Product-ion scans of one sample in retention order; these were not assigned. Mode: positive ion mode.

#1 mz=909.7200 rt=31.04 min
<peaks>
357.141 ... 17%
404.089 ... 9%
589.468 ... 11%
603.779 ... 25%
607.133 ... 14%
612.414 ... 42%
613.360 ... 100%
625.472 ... 11%
653.743 ... 49%
723.719 ... 14%
771.259 ... 16%
772.521 ... 14%
841.301 ... 11%
849.354 ... 37%
862.483 ... 14%
872.618 ... 9%
873.834 ... 17%
892.226 ... 13%
</peaks>

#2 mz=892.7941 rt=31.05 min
<peaks>
429.197 ... 37%
461.913 ... 39%
617.385 ... 34%
635.391 ... 11%
671.784 ... 28%
724.179 ... 28%
756.861 ... 100%
772.815 ... 56%
808.489 ... 23%
832.372 ... 49%
833.601 ... 42%
834.403 ... 58%
848.393 ... 25%
857.643 ... 38%
860.458 ... 21%
</peaks>

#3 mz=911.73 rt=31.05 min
<peaks>
418.978 ... 7%
536.634 ... 7%
588.302 ... 7%
613.552 ... 58%
614.524 ... 46%
615.479 ... 10%
625.451 ... 9%
626.475 ... 32%
627.275 ... 29%
628.486 ... 30%
653.433 ... 12%
654.500 ... 100%
655.575 ... 30%
673.339 ... 12%
843.581 ... 9%
850.968 ... 22%
867.455 ... 10%
893.071 ... 14%
</peaks>

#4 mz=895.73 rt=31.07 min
<peaks>
620.727 ... 74%
835.534 ... 100%
836.736 ... 74%
837.700 ... 39%
848.860 ... 68%
860.974 ... 54%
</peaks>

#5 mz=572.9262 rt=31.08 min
<peaks>
288.361 ... 2%
316.821 ... 62%
317.861 ... 23%
318.852 ... 100%
406.212 ... 2%
407.145 ... 3%
411.190 ... 3%
412.171 ... 5%
437.004 ... 5%
488.753 ... 3%
513.198 ... 4%
527.113 ... 3%
544.502 ... 3%
554.923 ... 2%
</peaks>

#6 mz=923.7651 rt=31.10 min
<peaks>
319.250 ... 25%
321.185 ... 12%
613.559 ... 3%
625.639 ... 5%
627.601 ... 3%
628.644 ... 2%
639.458 ... 85%
640.535 ... 12%
641.422 ... 100%
667.609 ... 5%
670.919 ... 3%
855.798 ... 3%
856.469 ... 2%
864.571 ... 2%
888.342 ... 2%
</peaks>

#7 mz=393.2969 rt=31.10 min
<peaks>
168.013 ... 9%
230.252 ... 12%
259.071 ... 14%
270.063 ... 13%
275.219 ... 10%
281.161 ... 88%
282.208 ... 100%
295.961 ... 19%
299.149 ... 9%
312.160 ... 23%
323.337 ... 12%
324.262 ... 18%
326.261 ... 13%
336.357 ... 20%
347.777 ... 14%
366.317 ... 9%
376.255 ... 45%
379.173 ... 28%
</peaks>

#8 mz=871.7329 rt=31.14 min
<peaks>
320.243 ... 2%
321.166 ... 13%
551.418 ... 2%
560.216 ... 2%
573.638 ... 6%
613.936 ... 6%
614.506 ... 4%
615.467 ... 100%
616.651 ... 5%
652.643 ... 2%
754.833 ... 2%
</peaks>

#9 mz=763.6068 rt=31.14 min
<peaks>
369.217 ... 7%
393.111 ... 55%
509.092 ... 8%
563.636 ... 10%
600.829 ... 7%
601.472 ... 10%
626.588 ... 14%
627.227 ... 9%
638.049 ... 13%
643.899 ... 25%
654.909 ... 12%
655.491 ... 8%
681.563 ... 10%
694.660 ... 11%
703.412 ... 100%
717.568 ... 11%
719.386 ... 13%
745.493 ... 7%
</peaks>

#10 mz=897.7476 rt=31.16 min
<peaks>
319.287 ... 20%
320.155 ... 12%
321.002 ... 14%
322.144 ... 16%
445.069 ... 5%
539.559 ... 6%
594.576 ... 5%
613.520 ... 12%
614.401 ... 27%
615.460 ... 33%
616.469 ... 56%
629.476 ... 4%
641.381 ... 42%
642.441 ... 100%
643.568 ... 11%
737.712 ... 5%
837.466 ... 5%
839.483 ... 5%
</peaks>

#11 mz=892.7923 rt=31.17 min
<peaks>
578.288 ... 27%
619.696 ... 56%
653.568 ... 36%
693.463 ... 40%
767.058 ... 34%
773.628 ... 89%
777.214 ... 42%
779.659 ... 35%
824.687 ... 58%
825.400 ... 27%
831.653 ... 28%
833.220 ... 35%
833.770 ... 100%
838.226 ... 51%
857.283 ... 54%
857.870 ... 36%
875.216 ... 33%
876.331 ... 64%
</peaks>

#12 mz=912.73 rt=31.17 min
<peaks>
273.168 ... 4%
319.383 ... 17%
320.273 ... 8%
371.075 ... 5%
585.573 ... 5%
613.484 ... 60%
614.497 ... 21%
615.518 ... 41%
627.577 ... 8%
629.656 ... 7%
654.501 ... 10%
655.412 ... 100%
656.533 ... 13%
772.573 ... 5%
784.817 ... 5%
844.499 ... 9%
854.575 ... 9%
876.162 ... 6%
</peaks>

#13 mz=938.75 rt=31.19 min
<peaks>
319.263 ... 5%
335.256 ... 4%
359.334 ... 3%
638.636 ... 5%
639.571 ... 30%
640.706 ... 12%
641.399 ... 100%
642.005 ... 4%
653.500 ... 42%
655.527 ... 48%
657.502 ... 5%
666.533 ... 6%
718.307 ... 4%
739.733 ... 9%
870.394 ... 4%
891.388 ... 3%
904.306 ... 8%
907.158 ... 3%
</peaks>

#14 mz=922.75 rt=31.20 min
<peaks>
319.173 ... 12%
444.955 ... 5%
500.594 ... 3%
603.946 ... 7%
625.430 ... 5%
635.501 ... 3%
637.443 ... 10%
639.496 ... 100%
641.784 ... 5%
668.966 ... 4%
687.954 ... 3%
802.475 ... 7%
862.300 ... 9%
862.822 ... 7%
876.220 ... 6%
877.786 ... 3%
880.228 ... 3%
886.691 ... 2%
</peaks>

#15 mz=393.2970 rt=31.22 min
<peaks>
150.055 ... 2%
232.793 ... 4%
256.969 ... 3%
281.133 ... 100%
320.973 ... 3%
322.027 ... 4%
325.158 ... 8%
333.108 ... 2%
333.802 ... 2%
365.409 ... 3%
375.336 ... 4%
378.103 ... 4%
</peaks>

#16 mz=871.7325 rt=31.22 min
<peaks>
319.322 ... 22%
320.224 ... 33%
551.544 ... 22%
560.374 ... 21%
575.244 ... 30%
577.233 ... 16%
599.751 ... 13%
600.446 ... 28%
601.482 ... 21%
613.471 ... 81%
613.996 ... 27%
614.574 ... 100%
615.326 ... 80%
616.012 ... 11%
666.837 ... 14%
734.503 ... 19%
813.481 ... 12%
853.396 ... 26%
</peaks>

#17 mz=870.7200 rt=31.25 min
<peaks>
319.189 ... 30%
592.175 ... 2%
598.436 ... 4%
613.477 ... 100%
614.380 ... 8%
615.476 ... 4%
644.593 ... 2%
666.854 ... 8%
733.689 ... 5%
746.823 ... 3%
754.781 ... 5%
801.697 ... 2%
852.091 ... 3%
</peaks>

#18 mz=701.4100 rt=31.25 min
<peaks>
404.775 ... 43%
460.216 ... 22%
479.493 ... 24%
496.385 ... 29%
504.269 ... 29%
518.810 ... 29%
543.491 ... 46%
565.470 ... 43%
582.924 ... 26%
585.079 ... 21%
598.814 ... 34%
617.150 ... 30%
619.666 ... 30%
655.200 ... 28%
664.891 ... 33%
673.425 ... 37%
683.585 ... 100%
684.550 ... 35%
</peaks>

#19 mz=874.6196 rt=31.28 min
<peaks>
321.386 ... 22%
602.536 ... 7%
615.734 ... 10%
616.455 ... 5%
617.460 ... 100%
669.972 ... 9%
679.922 ... 9%
736.464 ... 10%
745.095 ... 8%
746.578 ... 12%
754.678 ... 17%
791.669 ... 5%
792.499 ... 7%
802.623 ... 14%
806.506 ... 25%
813.584 ... 21%
817.805 ... 12%
856.215 ... 5%
</peaks>

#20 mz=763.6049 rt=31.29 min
<peaks>
393.325 ... 66%
394.701 ... 13%
517.114 ... 15%
575.420 ... 23%
603.068 ... 100%
604.879 ... 10%
610.923 ... 16%
628.927 ... 21%
630.388 ... 20%
645.430 ... 28%
654.439 ... 24%
684.303 ... 17%
687.093 ... 17%
705.029 ... 15%
705.682 ... 29%
706.403 ... 14%
718.725 ... 15%
746.581 ... 31%
</peaks>

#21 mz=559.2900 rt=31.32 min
<peaks>
394.207 ... 21%
408.229 ... 49%
422.772 ... 100%
430.921 ... 13%
439.244 ... 15%
455.092 ... 13%
476.897 ... 17%
490.262 ... 44%
491.178 ... 47%
492.402 ... 12%
499.319 ... 20%
501.255 ... 16%
504.718 ... 18%
513.854 ... 14%
515.296 ... 32%
523.547 ... 21%
541.318 ... 36%
542.212 ... 39%
</peaks>

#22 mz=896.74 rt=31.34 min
<peaks>
319.236 ... 53%
557.674 ... 3%
577.480 ... 6%
612.940 ... 4%
613.471 ... 68%
639.405 ... 100%
641.502 ... 3%
659.608 ... 3%
692.770 ... 4%
728.147 ... 3%
760.557 ... 4%
828.331 ... 5%
</peaks>

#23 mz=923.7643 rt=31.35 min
<peaks>
318.977 ... 7%
320.231 ... 11%
322.192 ... 22%
614.609 ... 7%
626.528 ... 11%
630.015 ... 5%
639.528 ... 31%
640.493 ... 83%
641.469 ... 41%
641.989 ... 19%
642.565 ... 100%
643.560 ... 7%
669.385 ... 5%
749.506 ... 5%
773.845 ... 9%
788.628 ... 18%
805.710 ... 5%
907.677 ... 6%
</peaks>

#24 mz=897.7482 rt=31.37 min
<peaks>
319.271 ... 21%
321.337 ... 20%
575.742 ... 2%
599.434 ... 6%
600.819 ... 4%
613.428 ... 29%
614.471 ... 9%
615.438 ... 33%
616.721 ... 2%
639.631 ... 4%
640.460 ... 4%
641.495 ... 100%
642.426 ... 20%
643.043 ... 2%
830.229 ... 2%
880.367 ... 2%
</peaks>

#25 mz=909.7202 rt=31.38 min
<peaks>
296.320 ... 15%
356.428 ... 15%
425.051 ... 15%
560.316 ... 14%
603.214 ... 19%
613.586 ... 99%
635.711 ... 19%
641.550 ... 11%
652.401 ... 10%
653.461 ... 100%
733.313 ... 20%
773.417 ... 14%
783.641 ... 26%
788.566 ... 12%
838.693 ... 17%
849.387 ... 38%
</peaks>

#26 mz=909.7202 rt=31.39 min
<peaks>
284.942 ... 5%
527.310 ... 5%
613.467 ... 50%
614.442 ... 100%
615.302 ... 8%
627.271 ... 8%
628.575 ... 8%
639.901 ... 7%
653.509 ... 21%
654.487 ... 44%
655.304 ... 16%
673.485 ... 13%
687.667 ... 6%
708.649 ... 6%
774.688 ... 6%
816.467 ... 8%
829.516 ... 5%
865.793 ... 8%
</peaks>

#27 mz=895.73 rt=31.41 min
<peaks>
614.586 ... 38%
835.709 ... 100%
859.444 ... 46%
877.431 ... 51%
878.385 ... 50%
</peaks>

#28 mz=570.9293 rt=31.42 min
<peaks>
316.997 ... 35%
317.984 ... 11%
318.947 ... 100%
362.010 ... 2%
436.840 ... 14%
504.428 ... 2%
504.999 ... 2%
527.213 ... 3%
541.362 ... 4%
554.535 ... 5%
555.202 ... 7%
</peaks>

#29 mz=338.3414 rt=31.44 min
<peaks>
114.123 ... 3%
123.128 ... 5%
134.952 ... 7%
137.112 ... 4%
149.083 ... 4%
153.148 ... 3%
163.145 ... 4%
167.158 ... 4%
177.174 ... 5%
212.215 ... 5%
226.130 ... 6%
240.155 ... 5%
254.200 ... 9%
256.302 ... 73%
268.286 ... 9%
282.184 ... 3%
303.296 ... 67%
321.213 ... 100%
</peaks>

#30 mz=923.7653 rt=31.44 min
<peaks>
319.179 ... 30%
321.161 ... 7%
625.323 ... 2%
627.494 ... 5%
639.525 ... 91%
640.547 ... 7%
641.446 ... 100%
667.488 ... 3%
684.576 ... 2%
787.816 ... 8%
788.614 ... 3%
855.555 ... 2%
864.694 ... 5%
866.677 ... 3%
888.832 ... 2%
906.131 ... 8%
</peaks>

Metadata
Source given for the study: sea water
Mass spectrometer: TSQ Vantage (Thermo Scientific)
Setting: coastal bay, surface water
Material: surface seawater
Method: reverse phase LC, TSQ Vantage SRM, ESI
Dataset: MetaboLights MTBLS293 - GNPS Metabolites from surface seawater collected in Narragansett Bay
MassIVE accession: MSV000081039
